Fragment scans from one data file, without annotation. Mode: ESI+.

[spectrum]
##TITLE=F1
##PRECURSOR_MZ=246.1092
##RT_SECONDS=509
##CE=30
Peak m/z	Relative intensity
85.0283	359
229.1298	221
246.1093	999

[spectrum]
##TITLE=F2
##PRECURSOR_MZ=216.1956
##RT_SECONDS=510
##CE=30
Peak m/z	Relative intensity
62.0600	504
216.1957	999

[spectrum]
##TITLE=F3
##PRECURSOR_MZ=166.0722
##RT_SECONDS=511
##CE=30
Peak m/z	Relative intensity
124.0870	126
139.0865	187
166.0724	999

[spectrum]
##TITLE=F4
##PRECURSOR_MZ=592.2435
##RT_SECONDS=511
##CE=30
Peak m/z	Relative intensity
229.1125	132
229.1224	448
229.1299	760
229.1382	366
592.2432	999

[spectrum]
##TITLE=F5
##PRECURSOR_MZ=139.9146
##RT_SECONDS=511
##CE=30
Peak m/z	Relative intensity
98.0711	999
99.0552	277
116.9720	376
122.0432	371
122.0713	632
139.9147	354

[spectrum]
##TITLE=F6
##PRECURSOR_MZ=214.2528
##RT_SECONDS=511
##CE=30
Peak m/z	Relative intensity
57.0699	146
102.0008	231
214.2529	999

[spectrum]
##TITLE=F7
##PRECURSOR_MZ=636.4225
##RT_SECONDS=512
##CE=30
Peak m/z	Relative intensity
86.0963	196
125.0000	89
184.0733	999
229.1206	187
229.1296	545
229.1449	150
636.4187	587

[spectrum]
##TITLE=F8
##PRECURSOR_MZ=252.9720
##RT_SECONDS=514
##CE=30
Peak m/z	Relative intensity
229.1210	644
229.1237	983
229.1297	999
229.1373	841
229.1398	413
252.9716	507

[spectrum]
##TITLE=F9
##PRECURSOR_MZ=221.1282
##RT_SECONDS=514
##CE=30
Peak m/z	Relative intensity
58.0651	999
221.1284	860

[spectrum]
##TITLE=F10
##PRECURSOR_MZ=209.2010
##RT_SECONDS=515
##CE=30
Peak m/z	Relative intensity
127.1230	118
209.2012	999

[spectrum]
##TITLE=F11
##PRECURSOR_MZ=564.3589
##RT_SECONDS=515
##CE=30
Peak m/z	Relative intensity
89.0596	312
133.0861	259
229.1237	999
229.1280	648
229.1399	420
547.3323	496
564.3584	723

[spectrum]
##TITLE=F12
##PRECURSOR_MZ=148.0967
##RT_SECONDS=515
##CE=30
Peak m/z	Relative intensity
44.0495	40
58.0651	28
64.9273	35
72.0808	44
84.0443	306
85.0522	64
86.0600	38
88.0756	62
102.0549	105
102.0912	33
107.0604	28
112.0757	65
123.9644	54
124.9678	45
130.0499	114
130.0862	999
148.0969	601

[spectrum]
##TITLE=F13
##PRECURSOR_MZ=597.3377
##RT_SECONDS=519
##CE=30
Peak m/z	Relative intensity
86.0963	187
124.9998	146
184.0733	999
185.0768	180
229.1192	133
229.1353	451
597.3363	892

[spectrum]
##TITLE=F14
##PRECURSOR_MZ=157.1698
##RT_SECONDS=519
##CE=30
Peak m/z	Relative intensity
45.0447	54
101.1073	123
157.1700	999

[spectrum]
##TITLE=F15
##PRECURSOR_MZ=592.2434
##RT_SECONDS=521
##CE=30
Peak m/z	Relative intensity
179.9823	53
229.1271	333
229.1515	50
549.2009	46
592.2430	999

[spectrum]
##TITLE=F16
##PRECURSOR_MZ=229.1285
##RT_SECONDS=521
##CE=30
Peak m/z	Relative intensity
89.0418	283
184.1694	999
229.1253	653

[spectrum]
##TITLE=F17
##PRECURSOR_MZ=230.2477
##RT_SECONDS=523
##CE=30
Peak m/z	Relative intensity
130.1226	455
174.1124	330
230.2476	999

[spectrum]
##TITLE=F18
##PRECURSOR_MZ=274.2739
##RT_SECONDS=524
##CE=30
Peak m/z	Relative intensity
88.0755	102
229.1358	84
274.2740	999

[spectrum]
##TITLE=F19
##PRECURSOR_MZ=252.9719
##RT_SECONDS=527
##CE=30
Peak m/z	Relative intensity
229.1205	271
229.1239	999
229.1295	608
229.1376	529
229.1407	295
252.9719	507

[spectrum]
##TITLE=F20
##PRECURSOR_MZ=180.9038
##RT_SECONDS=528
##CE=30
Peak m/z	Relative intensity
180.9039	999
181.0971	367
181.1336	547
181.1701	608

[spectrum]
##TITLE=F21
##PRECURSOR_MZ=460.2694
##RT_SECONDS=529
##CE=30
Peak m/z	Relative intensity
119.0854	999
135.0805	269
229.1223	464
229.1346	618
229.1372	419
415.2109	565
460.2696	282

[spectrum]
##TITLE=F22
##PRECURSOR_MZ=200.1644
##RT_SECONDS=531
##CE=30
Peak m/z	Relative intensity
100.0755	517
102.0914	258
200.1642	999

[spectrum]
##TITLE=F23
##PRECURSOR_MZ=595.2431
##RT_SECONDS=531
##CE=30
Peak m/z	Relative intensity
105.0698	300
229.1107	126
229.1211	231
229.1259	500
229.1296	223
229.1351	259
229.1375	268
595.2427	999

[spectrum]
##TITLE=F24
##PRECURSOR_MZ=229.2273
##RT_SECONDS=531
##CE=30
Peak m/z	Relative intensity
184.1695	999
229.2268	955

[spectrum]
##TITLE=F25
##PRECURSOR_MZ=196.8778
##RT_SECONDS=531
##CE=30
Peak m/z	Relative intensity
196.8776	999
197.1279	547

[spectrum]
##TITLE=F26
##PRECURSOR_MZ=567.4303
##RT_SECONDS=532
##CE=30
Peak m/z	Relative intensity
114.0913	122
229.1250	265
229.1401	83
549.4184	175
567.4300	999

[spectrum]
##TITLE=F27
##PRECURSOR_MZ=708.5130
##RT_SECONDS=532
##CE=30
Peak m/z	Relative intensity
184.0734	115
229.1182	117
229.1261	579
229.1299	262
229.1338	749
229.1413	116
327.0781	242
383.1407	259
439.2032	211
495.2656	609
551.3279	408
607.3915	176
663.4536	546
708.5081	999

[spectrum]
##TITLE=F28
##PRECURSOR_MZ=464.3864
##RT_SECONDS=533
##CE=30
Peak m/z	Relative intensity
86.0962	309
125.0000	196
184.0729	321
229.1192	216
229.1352	698
464.3861	999

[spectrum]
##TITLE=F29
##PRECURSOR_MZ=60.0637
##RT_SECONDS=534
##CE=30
Peak m/z	Relative intensity
42.0338	59
43.0178	999
44.0495	32
60.0636	713

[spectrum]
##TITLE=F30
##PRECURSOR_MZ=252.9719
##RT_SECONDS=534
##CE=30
Peak m/z	Relative intensity
229.1239	953
229.1300	999
252.9721	403

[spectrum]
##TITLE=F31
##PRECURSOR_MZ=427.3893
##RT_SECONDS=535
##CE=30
Peak m/z	Relative intensity
57.0699	64
71.0856	44
85.1012	34
229.1181	55
229.1225	213
229.1257	411
229.1299	436
229.1340	371
229.1382	198
229.1413	89
324.3012	39
324.3260	999
427.3896	253

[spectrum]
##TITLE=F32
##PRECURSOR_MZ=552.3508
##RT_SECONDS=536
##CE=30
Peak m/z	Relative intensity
89.0596	646
105.0700	515
229.1151	660
229.1382	999

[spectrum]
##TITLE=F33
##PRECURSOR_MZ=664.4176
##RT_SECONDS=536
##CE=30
Peak m/z	Relative intensity
86.0963	228
124.9997	127
184.0732	999
229.1180	80
229.1336	576
327.0777	149
328.0818	103
383.1412	111
384.1441	78
439.2068	47
440.2054	170
495.2659	123
496.2688	343
552.3312	150
608.3945	171
664.4141	402

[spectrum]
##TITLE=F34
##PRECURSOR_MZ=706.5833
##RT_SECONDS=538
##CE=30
Peak m/z	Relative intensity
86.0963	213
87.0997	61
124.9998	122
127.0041	32
184.0733	999
185.0769	357
186.0776	279
187.0816	40
229.1054	26
229.1227	181
229.1300	140
229.1387	98
706.5853	941

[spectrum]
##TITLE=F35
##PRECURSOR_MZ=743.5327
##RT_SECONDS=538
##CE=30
Peak m/z	Relative intensity
86.0962	84
229.1169	187
229.1396	215
743.5327	999

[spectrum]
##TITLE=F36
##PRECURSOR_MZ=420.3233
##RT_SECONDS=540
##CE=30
Peak m/z	Relative intensity
86.0963	235
124.9997	220
184.0734	147
229.1299	999
420.3234	778

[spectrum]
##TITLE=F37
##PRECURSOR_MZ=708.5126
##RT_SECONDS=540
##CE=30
Peak m/z	Relative intensity
184.0736	113
229.1245	580
229.1298	784
229.1463	156
327.0779	241
383.1407	256
439.2030	251
495.2653	549
551.3279	401
607.3909	170
663.4529	604
708.5073	999

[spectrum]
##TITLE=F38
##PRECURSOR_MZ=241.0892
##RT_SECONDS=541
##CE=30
Peak m/z	Relative intensity
95.0855	48
193.0319	130
211.0421	126
223.1444	62
226.0658	533
229.1221	195
229.1299	798
229.1329	101
229.1380	192
241.0893	999

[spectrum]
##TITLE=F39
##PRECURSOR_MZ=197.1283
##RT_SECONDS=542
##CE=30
Peak m/z	Relative intensity
179.1174	516
197.1280	999

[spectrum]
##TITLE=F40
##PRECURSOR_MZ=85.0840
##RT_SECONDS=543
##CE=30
Peak m/z	Relative intensity
42.0338	303
44.0495	999
68.0496	25
85.0840	424
